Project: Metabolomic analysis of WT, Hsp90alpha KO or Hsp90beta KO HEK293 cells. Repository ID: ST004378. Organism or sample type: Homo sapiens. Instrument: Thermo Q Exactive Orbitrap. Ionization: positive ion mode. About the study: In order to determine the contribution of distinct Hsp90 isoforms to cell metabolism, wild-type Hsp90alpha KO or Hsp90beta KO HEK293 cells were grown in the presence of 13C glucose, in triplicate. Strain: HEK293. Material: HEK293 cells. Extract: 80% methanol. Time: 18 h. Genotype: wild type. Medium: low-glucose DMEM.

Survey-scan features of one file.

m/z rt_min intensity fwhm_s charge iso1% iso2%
257.180 14.06 3.2e4 25 - - -
567.178 14.08 1.6e5 10 1 25 -
589.160 14.08 6.5e4 10 - - -
183.975 14.08 6.1e4 32 - - -
364.050 14.11 1.3e5 29 - - -
206.055 14.11 4.6e4 38 - - -
115.087 14.13 2.2e5 64 - - -
155.079 14.13 6.8e4 17 - - -
164.930 14.13 4.3e4 29 - - -
369.005 14.13 3.6e4 28 - - -
117.074 14.13 3.0e4 27 - - -
355.019 14.15 5.8e4 14 - - -
640.045 14.15 3.7e4 14 - - -
142.948 14.17 2.5e5 28 - - -
330.073 14.17 1.4e5 33 1 11 -
405.028 14.17 8.4e4 14 - - -
240.925 14.17 7.9e4 31 - - -
262.907 14.19 7.4e4 27 - - -
234.077 14.19 5.5e4 38 - - -
307.051 14.19 5.0e4 12 - - -
414.884 14.19 3.6e4 33 - - -
373.911 14.19 3.0e4 52 - - -
161.128 14.21 1.5e5 24 - - -
102.131 14.21 5.2e4 20 - - -
291.082 14.21 5.0e4 15 - - -
553.162 14.21 3.9e4 13 - - -
130.164 14.21 3.5e4 17 - - -
460.837 14.21 2.7e4 27 - - -
313.064 14.21 2.7e4 10 - - -
416.872 14.23 5.7e4 37 - - -
134.045 14.23 5.0e4 24 - - -
391.013 14.23 3.6e4 6 - - -
293.035 14.23 3.1e4 8 - - -
378.057 14.26 5.7e4 23 - - -
357.079 14.28 3.5e4 25 - - -
612.127 14.30 5.2e4 18 - - -
471.030 14.32 3.8e4 25 - - -
391.002 14.32 3.0e4 9 - - -
262.888 14.32 2.9e4 11 - - -
142.939 14.34 1.1e5 23 - - -
466.013 14.34 6.0e4 24 - - -
781.231 14.34 4.8e4 31 - - -
231.061 14.34 3.5e4 14 - - -
733.040 14.34 2.8e4 10 - - -
183.965 14.36 6.7e4 22 - - -
278.069 14.36 6.4e4 19 - - -
711.126 14.36 3.4e4 13 - - -
252.977 14.36 3.0e4 10 - - -
449.048 14.38 3.5e5 19 1 18 6
356.075 14.38 2.9e5 27 - - -
446.038 14.38 1.0e5 20 - - -
448.045 14.38 5.4e4 20 - - -
137.983 14.38 5.0e4 11 - - -
738.056 14.38 2.9e4 11 - - -
133.028 14.40 4.8e4 10 - - -
264.038 14.40 3.5e4 24 - - -
130.155 14.40 3.0e4 51 - - -
445.035 14.42 6.9e4 22 - - -
152.056 14.42 4.3e4 20 - - -
294.058 14.42 4.2e4 23 - - -
249.079 14.42 3.8e4 15 - - -
488.989 14.45 1.2e5 20 - - -
509.968 14.45 9.0e4 25 - - -
300.078 14.45 8.6e4 20 - - -
305.034 14.45 8.1e4 31 - - -
552.988 14.45 7.2e4 19 1 27 -
277.032 14.45 6.2e4 28 - - -
259.021 14.45 5.7e4 22 - - -
528.987 14.45 4.0e4 19 - - -
606.084 14.45 3.5e4 14 - - -
611.100 14.45 2.8e4 16 - - -
614.110 14.45 2.6e4 14 - - -
506.958 14.47 3.6e5 27 - - -
283.052 14.47 1.5e5 20 - - -
508.964 14.47 1.0e5 25 - - -
563.949 14.47 4.4e4 16 - - -
568.966 14.47 3.6e4 19 - - -
340.037 14.47 3.2e4 16 - - -
933.016 14.47 2.7e4 15 - - -
265.041 14.49 1.4e5 23 - - -
547.971 14.49 8.9e4 19 1 22 28
612.104 14.49 8.8e4 16 - - -
599.979 14.49 5.2e4 23 - - -
617.121 14.49 4.9e4 16 - - -
282.048 14.49 3.3e4 24 - - -
199.039 14.49 2.9e4 42 - - -
746.098 14.49 2.8e4 16 - - -
511.975 14.51 3.1e5 24 1 12 -
487.985 14.51 2.4e5 19 - - -
343.047 14.51 8.6e4 16 - - -
523.971 14.51 5.0e4 19 - - -
264.053 14.51 4.6e4 24 - - -
144.102 14.51 4.4e4 321 - - -
990.986 14.53 3.3e4 19 - - -
587.969 14.53 3.1e4 22 - - -
246.181 14.55 7.2e4 22 - - -
507.962 14.55 5.0e4 28 - - -
510.971 14.55 5.0e4 24 - - -
604.995 14.55 4.7e4 25 - - -
223.058 14.55 3.4e4 45 - - -
341.040 14.55 3.0e4 20 - - -
528.940 14.57 7.1e4 28 - - -
533.957 14.57 6.4e4 27 - - -
299.014 14.59 4.5e4 31 - - -
249.046 14.68 4.9e4 32 - - -
581.968 14.70 3.0e4 22 - - -
487.001 14.72 1.2e5 19 1 43 -
510.990 14.72 6.7e4 22 - - -
310.008 14.72 4.7e4 17 - - -
501.018 14.72 3.9e4 20 - - -
505.974 14.74 2.0e5 22 1 12 15
431.160 14.76 8.8e4 15 - - -
315.025 14.76 5.7e4 18 - - -
438.855 14.76 2.6e4 22 - - -
527.956 14.79 3.2e4 20 - - -
425.140 14.79 3.0e4 15 - - -
358.029 14.85 1.1e5 23 - - -
316.051 14.85 8.9e4 18 1 22 -
112.050 14.85 6.7e4 51 - - -
275.024 14.85 2.9e4 13 - - -
215.016 14.87 2.9e5 13 1 11 28
130.163 14.87 4.6e4 24 - - -
326.002 14.87 4.1e4 20 - - -
297.057 14.87 3.7e4 18 - - -
354.007 14.89 3.3e4 18 - - -
236.998 14.91 2.6e5 19 1 12 27
341.003 14.91 2.5e5 23 - - -
347.023 14.91 2.1e5 22 - - -
369.005 14.91 1.9e5 20 - - -
362.985 14.91 1.3e5 22 - - -
329.013 14.91 1.0e5 18 - - -
365.995 14.91 5.4e4 18 - - -
417.144 14.91 4.1e4 13 - - -
334.974 14.91 3.3e4 17 - - -
322.992 14.93 4.8e4 19 - - -
384.967 14.93 3.9e4 18 - - -
344.013 14.96 5.4e4 18 - - -
130.154 14.96 3.7e4 42 - - -
390.987 14.98 7.5e4 19 - - -
365.085 14.98 3.5e4 17 - - -
306.075 15.00 1.2e5 15 - - -
307.059 15.00 2.8e4 15 - - -
388.057 15.02 3.0e4 14 - - -
487.213 15.04 9.7e4 29 - - -
515.111 15.11 1.0e5 23 - - -
631.080 15.11 3.5e4 20 - - -
487.108 15.13 9.5e4 23 - - -
325.160 15.13 6.6e4 23 - - -
130.081 15.13 6.4e4 8 - - -
630.097 15.13 5.9e4 18 - - -
490.118 15.13 4.9e4 20 - - -
509.091 15.13 4.7e4 23 - - -
361.121 15.13 3.7e4 23 - - -
512.101 15.13 3.3e4 23 - - -
636.097 15.13 3.1e4 25 - - -
465.001 15.13 2.8e4 30 - - -
156.077 15.15 2.9e5 38 1 9 -
147.122 15.15 4.0e4 19 - - -
110.071 15.15 2.9e4 255 - - -
493.128 15.17 1.6e5 24 - - -
147.119 15.17 1.6e5 16 - - -
147.118 15.17 1.4e5 15 - - -
330.073 15.17 9.3e4 178 - - -
639.234 15.17 4.6e4 16 - - -
94.065 15.17 3.8e4 330 - - -
587.148 15.17 3.2e4 16 - - -
136.022 15.17 2.9e4 307 - - -
117.102 15.19 6.1e4 326 - - -
158.096 15.19 5.4e4 329 - - -
130.090 15.19 4.7e4 20 - - -
130.093 15.19 3.9e4 9 - - -
190.050 15.19 3.0e4 130 - - -
324.063 15.19 2.9e4 28 - - -
293.218 15.21 2.5e5 14 1 14 -
358.200 15.21 2.2e5 14 1 15 -
267.071 15.21 1.4e5 29 - - -
570.207 15.21 9.7e4 11 - - -
132.077 15.21 9.6e4 58 - - -
387.030 15.21 8.9e4 33 - - -
513.130 15.21 8.4e4 18 - - -
511.155 15.21 6.5e4 19 - - -
489.172 15.21 4.9e4 15 - - -
99.092 15.21 3.2e4 38 - - -
326.238 15.21 3.0e4 18 - - -
537.092 15.21 3.0e4 23 - - -
654.108 15.21 2.9e4 27 - - -
452.198 15.23 2.3e5 13 1 17 11
191.077 15.23 2.0e5 24 - - -
446.083 15.23 1.5e5 15 1 22 -
291.113 15.23 8.8e4 21 - - -
329.068 15.23 7.3e4 23 - - -
263.087 15.23 6.0e4 14 - - -
372.035 15.23 4.6e4 16 - - -
149.023 15.23 3.8e4 243 - - -
415.153 15.23 3.7e4 18 - - -
463.012 15.23 3.1e4 32 - - -
391.195 15.23 3.1e4 14 - - -
413.164 15.23 3.0e4 18 - - -
329.078 15.23 2.9e4 11 - - -
286.107 15.23 2.9e4 19 - - -
